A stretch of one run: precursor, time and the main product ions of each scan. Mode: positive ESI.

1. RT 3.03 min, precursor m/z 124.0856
82.027 621
89.024 348
89.934 148
91.026 348
95.046 148
100.030 999
109.043 348
113.037 555
113.963 178
124.085 407

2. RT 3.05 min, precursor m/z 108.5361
87.004 999
96.007 915
97.027 816
97.991 535
98.011 872

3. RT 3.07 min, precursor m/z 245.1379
87.042 228
101.063 248
107.082 464
125.095 346
171.100 248
176.993 271
185.021 252
187.115 232
227.126 472
245.137 999

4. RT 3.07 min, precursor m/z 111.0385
79.016 434
87.005 999
88.022 598
90.000 557
97.028 524
98.976 328
99.015 508

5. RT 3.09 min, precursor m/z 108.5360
86.888 488
87.005 999
89.961 417

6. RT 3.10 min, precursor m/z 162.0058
83.083 449
84.957 861
98.975 559
107.062 550
116.968 678
127.093 651
140.034 999
143.997 477
144.019 458
162.003 385

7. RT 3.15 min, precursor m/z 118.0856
99.948 386
100.997 449
116.003 398
118.085 999

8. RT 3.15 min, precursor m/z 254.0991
109.059 306
172.095 497
173.103 281
192.042 412
212.084 326
213.927 286
236.097 316
236.999 296
239.048 316
254.099 999

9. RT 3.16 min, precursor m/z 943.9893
208.757 171
349.095 137
604.214 132
661.116 129
677.031 127
791.789 181
851.177 150
885.562 137
926.791 129
943.994 999

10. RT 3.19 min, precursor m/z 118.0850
77.023 611
78.054 194
97.991 410
118.088 999

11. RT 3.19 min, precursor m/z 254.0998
153.087 450
172.097 999
173.100 306
186.113 360
194.083 504
202.081 693
235.084 639
237.201 432
247.162 423
254.101 729

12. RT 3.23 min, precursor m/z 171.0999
107.088 529
149.982 514
155.976 558
158.031 999

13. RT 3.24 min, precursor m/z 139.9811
80.943 388
82.025 910
116.966 455
117.962 358
123.114 432
139.982 999

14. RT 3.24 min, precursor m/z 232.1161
137.060 539
154.999 424
167.948 460
169.950 398
172.099 999
173.106 504
176.021 592
184.954 371
190.971 460
192.944 495

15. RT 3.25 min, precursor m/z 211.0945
89.062 348
95.082 277
101.057 348
119.980 271
131.067 396
149.063 386
151.101 342
169.948 255
175.099 337
211.094 999

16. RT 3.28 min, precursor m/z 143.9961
84.958 999
101.025 453
103.045 433
119.067 536
120.024 711
121.969 700
122.017 443
125.984 484
127.078 803
143.996 515

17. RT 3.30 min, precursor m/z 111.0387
74.931 500
87.004 422
88.024 549
88.038 260
90.002 514
90.946 274
97.028 514
99.011 999
100.033 450
100.074 295

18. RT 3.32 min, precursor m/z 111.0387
87.003 974
88.005 762
88.022 999
90.006 799
95.984 712
96.010 562
99.011 937
100.009 737

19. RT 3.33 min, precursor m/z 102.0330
79.016 909
88.025 999
91.900 139
97.027 524
100.035 352

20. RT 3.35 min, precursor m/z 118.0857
113.963 269
118.087 999

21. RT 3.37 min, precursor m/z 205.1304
113.946 372
130.092 401
148.047 333
172.074 361
173.132 231
178.116 237
181.006 231
184.001 265
205.128 999

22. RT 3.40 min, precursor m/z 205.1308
105.069 448
109.066 612
125.090 500
130.079 577
144.105 388
146.102 500
178.119 327
187.970 379
193.073 594
205.133 999

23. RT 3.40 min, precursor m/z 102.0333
79.017 999
82.937 303
88.023 459

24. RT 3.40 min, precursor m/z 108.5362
87.003 999
90.948 444
96.006 198
98.011 396
98.976 317
105.014 127

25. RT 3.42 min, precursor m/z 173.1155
109.100 955
110.102 999
130.964 680
140.029 999
155.100 926
162.047 825
163.081 420
173.113 767

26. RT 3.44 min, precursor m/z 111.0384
79.019 357
87.005 319
88.007 357
88.025 357
96.006 294
97.028 478
99.014 999
100.011 299
100.030 348
108.017 265

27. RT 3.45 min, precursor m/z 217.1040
123.112 333
135.119 304
139.987 310
158.080 438
165.046 310
165.092 362
173.082 374
176.980 257
198.150 427
217.104 999

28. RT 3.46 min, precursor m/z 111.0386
87.004 620
88.023 936
96.008 442
97.028 695
99.014 999
100.009 304
102.033 293
105.008 333
106.033 637

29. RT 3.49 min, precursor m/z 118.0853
83.015 227
99.955 216
113.961 235
118.084 999

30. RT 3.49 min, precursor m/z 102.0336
79.019 669
79.067 320
97.029 999

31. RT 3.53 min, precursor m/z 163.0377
131.051 134
135.922 113
137.021 136
139.977 113
141.982 115
144.133 117
147.091 115
152.063 136
159.017 148
163.038 999

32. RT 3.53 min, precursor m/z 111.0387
79.021 999
87.006 736
90.010 828
91.005 460
97.030 762
99.010 855

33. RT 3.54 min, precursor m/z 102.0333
84.960 292
88.023 999
90.864 183
97.025 297

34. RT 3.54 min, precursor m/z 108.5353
87.001 999
88.025 463
97.076 220
97.969 66
98.016 404
99.011 478
100.110 125

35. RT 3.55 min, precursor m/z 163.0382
117.069 122
119.046 122
131.039 117
131.976 153
137.055 135
139.979 235
143.998 171
149.067 142
160.039 151
163.038 999

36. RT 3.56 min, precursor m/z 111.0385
87.001 999
96.010 672
97.027 663
99.019 528

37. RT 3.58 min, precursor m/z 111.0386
87.004 623
88.022 606
90.010 273
91.025 299
92.028 273
97.008 243
97.031 999
99.011 269
101.960 282
109.032 213

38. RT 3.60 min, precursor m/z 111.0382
76.028 294
79.017 441
88.001 386
88.022 999
96.008 116
97.027 478
99.013 748
102.037 270
109.041 313

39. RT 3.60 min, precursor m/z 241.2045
81.068 267
123.116 423
138.989 90
141.000 263
153.131 206
165.983 193
210.057 214
223.101 238
223.139 366
241.202 999

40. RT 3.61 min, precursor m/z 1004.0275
83.022 370
159.014 461
253.905 384
448.185 447
514.027 510
542.012 475
575.265 426
691.012 384
765.634 475
943.994 999

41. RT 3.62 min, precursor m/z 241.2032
93.057 73
108.094 70
123.115 92
123.128 54
144.105 76
158.191 68
215.056 64
217.146 79
231.913 64
241.203 999

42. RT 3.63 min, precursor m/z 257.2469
95.085 999
121.104 849
141.085 187
163.147 425
173.032 687
179.203 712
197.113 649
227.109 724
239.152 712
240.152 674

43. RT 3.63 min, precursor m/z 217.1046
102.952 153
137.035 280
158.148 235
200.080 76
200.147 347
200.995 168
211.208 255
217.103 999

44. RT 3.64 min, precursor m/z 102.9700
80.943 93
84.960 306
88.024 493
90.017 380
97.027 999

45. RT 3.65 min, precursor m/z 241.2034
103.073 287
115.926 246
123.116 524
165.087 242
181.119 269
195.142 237
207.180 283
223.956 251
224.909 287
241.204 999

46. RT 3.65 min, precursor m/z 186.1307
123.077 453
127.091 473
133.105 366
139.034 406
145.109 320
163.116 999
163.963 366
165.075 366
181.124 679
186.132 433

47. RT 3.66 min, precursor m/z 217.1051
92.899 687
159.082 712
174.949 624
176.943 549
177.936 637
180.942 587
188.054 674
192.921 537
196.129 724
217.102 999

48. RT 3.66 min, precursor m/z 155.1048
83.083 468
90.950 468
91.052 444
95.089 943
100.044 611
114.130 484
125.063 444
137.095 404
137.137 444
155.107 999

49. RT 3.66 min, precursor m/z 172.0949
87.042 537
89.049 157
95.085 666
113.022 444
135.112 398
142.017 611
149.019 305
155.105 490
172.091 999

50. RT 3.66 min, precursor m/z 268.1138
85.100 555
95.087 655
144.062 711
145.049 833
186.125 511
187.115 722
240.051 811
250.115 455
251.182 555
268.117 999

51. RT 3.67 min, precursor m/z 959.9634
113.018 436
167.065 376
198.088 526
443.136 383
444.066 436
464.924 368
518.059 383
607.938 406
745.878 383
959.954 999

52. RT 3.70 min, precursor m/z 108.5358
76.998 999
83.092 87
90.944 710
105.014 941

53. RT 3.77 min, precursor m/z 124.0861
91.020 200
95.048 377
100.031 999
124.084 369

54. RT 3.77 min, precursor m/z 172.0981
83.083 737
111.078 857
114.090 571
130.967 607
131.080 762
137.093 535
142.046 726
148.014 999
148.978 595
149.940 654

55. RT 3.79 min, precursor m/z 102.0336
79.016 440
84.961 424
85.023 376
88.022 999

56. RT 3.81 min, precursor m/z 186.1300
75.028 227
100.052 210
107.051 159
113.103 26
127.095 412
145.104 480
146.107 274
163.112 999
181.123 244
186.129 219

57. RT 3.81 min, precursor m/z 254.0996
118.085 436
133.079 451
170.043 473
172.097 999
186.121 421
191.180 436
192.110 428
194.077 511
213.093 466
254.101 571

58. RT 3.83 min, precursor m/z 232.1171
109.101 487
134.040 495
169.948 307
170.046 350
172.097 999
174.059 512
186.778 111
196.146 512
210.086 828
211.104 111

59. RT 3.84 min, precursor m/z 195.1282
133.091 999
150.135 728
152.956 641
171.972 629
176.029 432
176.977 617
181.028 740

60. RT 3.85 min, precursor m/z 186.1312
80.026 588
107.084 431
127.092 664
129.961 356
145.099 329
161.976 363
163.119 876
179.984 342
181.123 664
186.131 999

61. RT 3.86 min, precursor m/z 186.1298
99.969 346
125.980 335
127.094 340
129.074 368
145.105 893
149.850 424
155.108 452
157.065 301
163.113 999
163.138 329

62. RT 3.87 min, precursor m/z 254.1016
135.959 454
153.020 520
154.972 487
163.996 644
170.052 999
171.142 561
172.095 685
184.970 553
239.158 528
254.102 908

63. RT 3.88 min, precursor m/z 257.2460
85.098 272
89.058 530
167.147 281
191.177 291
198.004 492
229.988 305
233.155 319
239.146 263
247.121 281
257.243 999

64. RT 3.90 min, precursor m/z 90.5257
79.019 393
88.022 999
88.468 81
90.528 631

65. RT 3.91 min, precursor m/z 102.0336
79.016 544
83.083 384
88.020 999
100.027 250

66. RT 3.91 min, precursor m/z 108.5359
87.004 753
90.948 830
97.025 999

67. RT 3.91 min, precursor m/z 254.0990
102.057 414
123.013 341
167.127 335
172.098 512
184.154 402
193.054 414
214.017 372
231.014 390
234.055 378
254.102 999

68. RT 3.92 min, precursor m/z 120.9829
84.958 631
88.024 644
97.031 697
97.991 736
102.035 749
102.967 749
102.989 999
107.137 171
110.037 789

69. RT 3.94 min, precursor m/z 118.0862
106.531 331
118.087 999

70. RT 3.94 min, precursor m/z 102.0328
79.017 215
84.959 200
88.024 999
97.029 571
100.034 209

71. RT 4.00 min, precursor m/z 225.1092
83.087 562
97.989 999
141.956 297
167.137 234
167.963 749
185.969 577
207.134 718
210.086 718
212.105 734
215.138 312

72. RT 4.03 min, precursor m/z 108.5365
87.504 347
89.503 564
98.512 999
99.991 217
100.216 304
100.506 504

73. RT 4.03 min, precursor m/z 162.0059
104.008 606
107.049 630
128.046 833
129.056 999
134.038 392
139.985 654
140.055 856
140.079 701
142.060 856
162.004 714

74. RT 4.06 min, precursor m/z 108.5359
86.006 452
87.004 999
96.008 316
97.024 495
98.033 85
105.012 589

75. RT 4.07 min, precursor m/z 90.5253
79.017 999
88.023 672
90.524 621

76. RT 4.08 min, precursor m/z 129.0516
87.005 916
88.022 874
102.884 83
129.053 999

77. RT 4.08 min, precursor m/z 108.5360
86.004 852
87.001 884
95.009 999
97.033 442

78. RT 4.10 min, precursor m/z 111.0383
82.021 225
87.000 210
88.021 999
97.029 357
99.011 244
100.031 263
102.033 233
106.015 357
107.873 199
109.039 184

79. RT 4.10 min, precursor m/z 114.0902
97.027 288
101.003 180
114.089 999

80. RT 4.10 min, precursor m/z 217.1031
80.948 232
161.943 232
171.103 183
172.095 232
176.931 338
183.101 174
195.120 275
203.982 222
215.048 256
217.103 999

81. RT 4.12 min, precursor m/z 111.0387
79.018 614
88.024 639
88.052 131
99.011 272
102.035 999
106.033 648
111.036 543

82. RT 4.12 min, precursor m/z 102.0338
84.010 633
84.971 783
88.023 866
97.026 999

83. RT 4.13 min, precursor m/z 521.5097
89.060 551
102.067 441
124.076 469
133.086 999
142.095 455
177.114 675
199.128 544
227.079 441
252.081 462
507.475 475

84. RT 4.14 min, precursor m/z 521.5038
133.083 719
155.096 755
177.112 999
221.950 474
241.003 496
243.144 489
265.161 546
427.147 474
451.491 503
498.488 855

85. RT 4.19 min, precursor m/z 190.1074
84.089 500
130.084 785
144.102 255
149.938 999
153.124 479
166.975 61
171.098 581
173.074 438

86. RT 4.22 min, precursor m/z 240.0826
97.098 377
146.071 473
159.966 464
163.075 999
171.040 692
172.095 473
177.046 394
198.103 386
223.136 482
223.211 526

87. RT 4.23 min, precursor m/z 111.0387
79.015 872
87.002 370
88.023 531
89.032 370
97.010 341
97.029 999
100.029 205
100.963 166
106.031 390
111.038 307

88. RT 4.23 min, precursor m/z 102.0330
79.018 999
86.024 535
88.021 834
97.029 566
100.124 157

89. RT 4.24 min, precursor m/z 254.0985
95.046 230
95.089 226
111.122 187
116.005 248
117.998 230
172.096 999
192.844 195
201.918 217
239.192 200
254.098 942

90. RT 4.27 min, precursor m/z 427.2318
174.140 700
193.057 817
221.122 934
266.214 778
291.103 999
373.175 752
382.254 856
389.196 726
393.230 895
395.279 700

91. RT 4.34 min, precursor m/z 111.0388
87.003 903
88.021 999
90.006 835
97.027 739
99.009 945
100.029 794
106.033 931

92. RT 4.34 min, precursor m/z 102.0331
79.018 634
79.078 37
84.964 240
88.021 999
97.027 620
100.035 301

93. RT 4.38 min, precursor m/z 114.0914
113.965 73
114.035 160
114.091 999
114.254 41
114.269 34
114.371 73

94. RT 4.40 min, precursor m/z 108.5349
88.024 999
89.959 579
90.953 375
96.010 738
98.013 636

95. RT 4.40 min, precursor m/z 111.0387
77.905 471
77.996 884
79.021 999
86.986 678
87.002 907
88.020 678
96.008 494
97.029 758
99.009 873
100.035 689

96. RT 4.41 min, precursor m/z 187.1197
77.004 350
123.116 284
138.989 160
147.960 357
163.106 350
170.124 379
178.010 44
187.124 999

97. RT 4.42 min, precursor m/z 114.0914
96.080 138
114.092 999

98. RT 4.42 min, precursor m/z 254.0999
97.098 315
132.896 315
172.095 999
174.096 281
177.120 349
181.159 276
193.082 310
209.136 267
244.146 291
254.098 635

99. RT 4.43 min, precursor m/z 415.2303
125.094 999
183.147 570
207.103 535
244.901 579
254.095 500
262.130 526
267.179 579
331.245 500
394.224 596
415.232 561

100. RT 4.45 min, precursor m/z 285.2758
111.087 922
124.034 907
131.037 999
133.086 876
149.058 769
154.127 876
166.095 722
239.051 861
249.060 738
266.250 692

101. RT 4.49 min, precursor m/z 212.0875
129.020 391
130.087 999
135.115 446
169.948 371
174.981 351
189.195 405
193.046 391
195.118 351
195.145 331
212.090 500

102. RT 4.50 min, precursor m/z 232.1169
87.045 279
109.101 295
149.939 295
172.099 999
173.074 235
213.079 382
215.167 240
216.134 317
216.166 339
222.113 377

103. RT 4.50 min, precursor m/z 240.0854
105.069 618
135.119 488
147.113 726
179.118 321
181.103 999
189.051 321
194.135 702

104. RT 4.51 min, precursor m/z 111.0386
79.016 670
87.003 999
88.022 719
96.008 865
97.025 548
106.862 171
109.043 853

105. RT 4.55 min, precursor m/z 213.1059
113.984 819
130.085 500
137.095 999
158.023 708
171.985 611
172.072 708
202.104 888
211.153 805

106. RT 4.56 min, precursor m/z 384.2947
123.121 585
141.071 414
173.074 414
220.076 658
234.076 447
250.159 495
311.676 406
325.248 414
359.252 520
367.268 999

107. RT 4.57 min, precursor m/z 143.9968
84.959 999
97.991 512
98.972 320
102.013 480
103.955 464
121.970 647
140.948 488

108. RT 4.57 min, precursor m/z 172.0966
87.043 253
130.972 273
131.053 263
131.929 307
140.953 249
148.976 214
149.944 292
151.111 366
155.108 278
172.095 999

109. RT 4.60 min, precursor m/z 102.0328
79.018 298
88.023 999
100.031 320

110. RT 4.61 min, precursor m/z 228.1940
95.085 999
109.105 973
133.103 688
160.049 610
167.966 169
170.952 623
175.146 571
190.088 973
210.946 610

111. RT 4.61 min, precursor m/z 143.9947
83.022 272
84.959 97
101.059 267
103.955 403
113.018 426
121.967 999
125.987 244
143.991 363

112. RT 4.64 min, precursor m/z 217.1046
141.007 244
142.072 221
143.085 240
158.076 240
172.121 316
176.938 217
181.981 194
194.998 240
209.953 167
217.105 999

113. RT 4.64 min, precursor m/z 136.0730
112.505 999
116.039 928

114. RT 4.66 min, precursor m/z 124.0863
79.021 473
90.015 552
90.908 508
91.026 683
96.053 543
97.012 482
100.031 622
102.029 622
106.991 456
124.086 999

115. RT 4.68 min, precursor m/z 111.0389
88.022 412
96.877 254
97.028 999
99.012 351
101.007 291

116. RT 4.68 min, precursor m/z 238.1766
172.087 156
220.015 102
238.175 999

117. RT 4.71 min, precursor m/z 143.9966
79.018 411
84.957 367
88.020 441
100.033 514
111.040 999
117.957 360
121.966 492
122.020 455
131.960 411
143.995 345

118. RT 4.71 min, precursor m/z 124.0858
82.021 434
90.083 116
100.031 480
106.991 349
124.088 999

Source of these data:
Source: Homo sapiens
MS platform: maXis
Method: C18 positive ESI, maXis Q-TOF
Material: skin swab, Face
Time: week 0
Clinical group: healthy
Treatment: personal products before study
Dataset: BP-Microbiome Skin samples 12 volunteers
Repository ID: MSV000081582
